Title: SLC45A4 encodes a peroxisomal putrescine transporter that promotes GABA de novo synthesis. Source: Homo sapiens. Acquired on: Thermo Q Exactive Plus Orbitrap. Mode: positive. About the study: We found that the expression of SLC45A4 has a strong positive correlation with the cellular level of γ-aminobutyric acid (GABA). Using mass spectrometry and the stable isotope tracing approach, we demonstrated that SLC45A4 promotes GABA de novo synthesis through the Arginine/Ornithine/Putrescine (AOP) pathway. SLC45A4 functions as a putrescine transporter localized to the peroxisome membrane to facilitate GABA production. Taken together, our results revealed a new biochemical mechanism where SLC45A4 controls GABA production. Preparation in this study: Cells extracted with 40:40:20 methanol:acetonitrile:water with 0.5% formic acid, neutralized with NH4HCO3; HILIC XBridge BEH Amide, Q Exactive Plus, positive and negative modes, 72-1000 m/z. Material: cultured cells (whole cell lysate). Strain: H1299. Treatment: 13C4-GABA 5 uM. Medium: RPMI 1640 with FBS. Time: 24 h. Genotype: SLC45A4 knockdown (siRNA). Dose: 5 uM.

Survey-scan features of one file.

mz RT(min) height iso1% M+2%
308.279 2.05 2.5e5 - -
217.107 2.05 2.2e5 - -
157.083 2.05 1.6e5 - -
264.253 2.05 1.4e5 - -
209.052 2.05 1.2e5 - -
388.211 2.05 1.2e5 - -
165.965 2.05 1.2e5 - -
238.201 2.05 1.1e5 - -
117.091 2.05 1.1e5 - -
165.112 2.05 1.1e5 - -
107.967 2.05 1.0e5 - -
105.034 2.05 9.9e4 - -
157.049 2.05 8.4e4 - -
118.065 2.05 6.1e4 - -
172.133 2.05 5.6e4 - -
166.086 2.05 5.4e4 - -
142.976 2.05 5.1e4 - -
250.177 2.05 4.5e4 - -
158.096 2.05 4.4e4 - -
202.144 2.05 3.5e4 - -
193.002 2.06 1.9e5 - -
124.076 2.06 1.3e5 - -
192.138 2.06 1.3e5 - -
224.185 2.06 1.3e5 - -
147.080 2.06 1.0e5 - -
247.226 2.06 9.6e4 - -
431.384 2.06 8.9e4 - -
333.152 2.06 8.6e4 - -
110.060 2.06 7.1e4 - -
196.154 2.06 7.0e4 - -
182.117 2.06 6.9e4 - -
293.195 2.06 6.6e4 - -
181.169 2.06 5.9e4 - -
408.308 2.06 5.9e4 - -
172.097 2.06 5.7e4 - -
267.171 2.06 5.5e4 - -
128.107 2.06 5.4e4 - -
436.341 2.06 5.1e4 - -
243.083 2.06 4.8e4 - -
324.201 2.06 4.7e4 - -
181.133 2.06 4.4e4 - -
292.284 2.06 4.3e4 - -
196.118 2.06 4.3e4 - -
152.128 2.06 3.8e4 - -
331.001 2.06 3.7e4 - -
273.253 2.06 3.6e4 - -
90.526 2.06 3.4e4 - -
122.547 2.06 1.1e5 - -
381.253 2.06 1.1e5 - -
111.039 2.06 1.0e5 - -
301.212 2.06 8.3e4 - -
268.211 2.06 8.2e4 - -
291.252 2.06 6.9e4 - -
178.986 2.06 5.9e4 - -
316.320 2.06 5.2e4 - -
186.112 2.06 4.8e4 - -
223.154 2.06 4.5e4 - -
180.102 2.06 4.0e4 - -
307.247 2.06 3.6e4 - -
117.102 2.07 1.9e5 - -
207.159 2.07 1.6e5 - -
207.993 2.07 1.2e5 - -
309.227 2.07 1.1e5 - -
94.045 2.07 1.0e5 - -
274.273 2.07 9.4e4 - -
399.250 2.07 9.3e4 - -
191.128 2.07 8.8e4 - -
208.169 2.07 8.3e4 - -
179.128 2.07 8.1e4 - -
208.154 2.07 7.4e4 - -
167.106 2.07 7.0e4 - -
194.997 2.07 6.9e4 - -
252.180 2.07 6.9e4 - -
168.138 2.07 6.7e4 - -
168.102 2.07 6.0e4 - -
115.076 2.07 5.2e4 - -
284.170 2.07 5.1e4 - -
237.169 2.07 4.9e4 - -
266.196 2.07 4.8e4 - -
102.034 2.07 2.1e5 - -
163.968 2.07 2.0e5 - -
326.253 2.07 1.4e5 - -
310.222 2.07 1.3e5 - -
388.341 2.07 1.1e5 - -
122.096 2.07 7.4e4 - -
306.263 2.07 7.2e4 - -
352.305 2.07 6.5e4 - -
180.159 2.07 6.0e4 - -
182.138 2.07 5.8e4 - -
183.078 2.07 5.6e4 - -
296.206 2.07 5.3e4 - -
177.148 2.07 3.9e4 - -
700.571 2.08 7.2e4 - -
324.274 2.08 6.6e4 - -
326.378 2.09 1.4e5 - -
160.042 2.09 1.1e5 - -
214.253 2.09 8.1e4 - -
237.196 2.09 7.2e4 - -
799.601 2.09 6.5e4 - -
410.761 2.09 6.2e4 - -
368.264 2.09 5.7e4 - -
186.185 2.09 5.5e4 - -
862.628 2.09 2.8e5 - -
152.107 2.09 2.5e5 - -
754.535 2.09 2.3e5 55 -
750.540 2.09 2.1e5 39 -
796.581 2.09 1.9e5 - -
639.675 2.09 1.9e5 - -
360.362 2.09 1.6e5 - -
792.553 2.09 1.4e5 - -
725.528 2.09 1.3e5 - -
811.663 2.09 8.9e4 - -
890.661 2.09 8.4e4 - -
158.190 2.09 8.3e4 - -
155.118 2.09 8.3e4 - -
480.308 2.09 8.0e4 - -
416.372 2.09 8.0e4 - -
728.519 2.09 7.8e4 - -
298.346 2.09 7.5e4 - -
778.573 2.09 7.1e4 - -
240.027 2.09 6.3e4 - -
558.318 2.09 6.3e4 - -
161.110 2.09 5.1e4 - -
320.341 2.10 2.7e5 57 -
720.587 2.10 2.5e5 46 -
228.232 2.10 2.5e5 - -
818.636 2.10 2.4e5 58 -
678.505 2.10 1.9e5 - -
770.602 2.10 1.5e5 35 -
530.287 2.10 1.4e5 - -
524.335 2.10 1.2e5 - -
352.132 2.10 1.1e5 - -
892.677 2.10 1.1e5 81 -
792.588 2.10 9.8e4 - -
729.589 2.10 9.6e4 - -
707.638 2.10 8.6e4 - -
420.279 2.10 7.8e4 - -
345.830 2.10 7.6e4 - -
434.338 2.10 6.0e4 - -
845.654 2.10 5.9e4 85 -
740.521 2.10 2.4e5 54 -
689.558 2.10 2.3e5 - -
156.138 2.10 2.2e5 - -
230.247 2.10 2.2e5 - -
312.362 2.10 2.2e5 - -
716.521 2.10 1.9e5 54 -
794.603 2.10 1.9e5 72 -
866.661 2.10 1.8e5 47 -
335.346 2.10 1.7e5 39 -
794.566 2.10 1.7e5 - -
284.331 2.10 1.7e5 - -
762.526 2.10 1.6e5 - -
796.618 2.10 1.5e5 56 -
766.571 2.10 1.5e5 57 -
742.535 2.10 1.5e5 63 -
650.438 2.10 1.5e5 46 -
798.596 2.10 1.4e5 - -
309.126 2.10 1.3e5 - -
627.534 2.10 1.2e5 - -
157.097 2.10 1.2e5 - -
822.634 2.10 1.1e5 - -
836.545 2.10 1.1e5 - -
482.324 2.10 1.1e5 - -
482.360 2.10 1.1e5 - -
692.556 2.10 1.1e5 54 -
731.605 2.10 1.1e5 - -
748.525 2.10 9.9e4 - -
886.629 2.10 9.7e4 - -
144.175 2.10 9.4e4 - -
358.367 2.10 9.1e4 - -
830.565 2.10 8.8e4 - -
242.284 2.10 8.7e4 - -
742.572 2.10 8.6e4 - -
494.323 2.10 8.6e4 - -
258.279 2.10 8.2e4 - -
678.470 2.10 8.0e4 - -
388.253 2.10 7.9e4 - -
888.642 2.10 7.8e4 - -
858.596 2.10 7.8e4 - -
411.769 2.10 7.6e4 - -
634.479 2.10 7.4e4 - -
302.305 2.10 7.3e4 - -
577.518 2.10 6.8e4 - -
690.540 2.10 6.5e4 - -
290.269 2.10 6.4e4 - -
318.300 2.10 5.7e4 - -
413.784 2.10 5.2e4 - -
123.055 2.11 2.7e5 - -
800.614 2.11 2.3e5 61 -
300.201 2.11 2.3e5 - -
752.556 2.11 2.2e5 45 -
902.573 2.11 1.9e5 56 -
854.572 2.11 1.6e5 43 -
880.588 2.11 1.3e5 42 -
256.299 2.11 1.3e5 - -
772.619 2.11 1.2e5 52 -
824.650 2.11 1.2e5 50 -
797.585 2.11 1.1e5 - -
822.598 2.11 1.1e5 - -
860.613 2.11 1.0e5 53 -
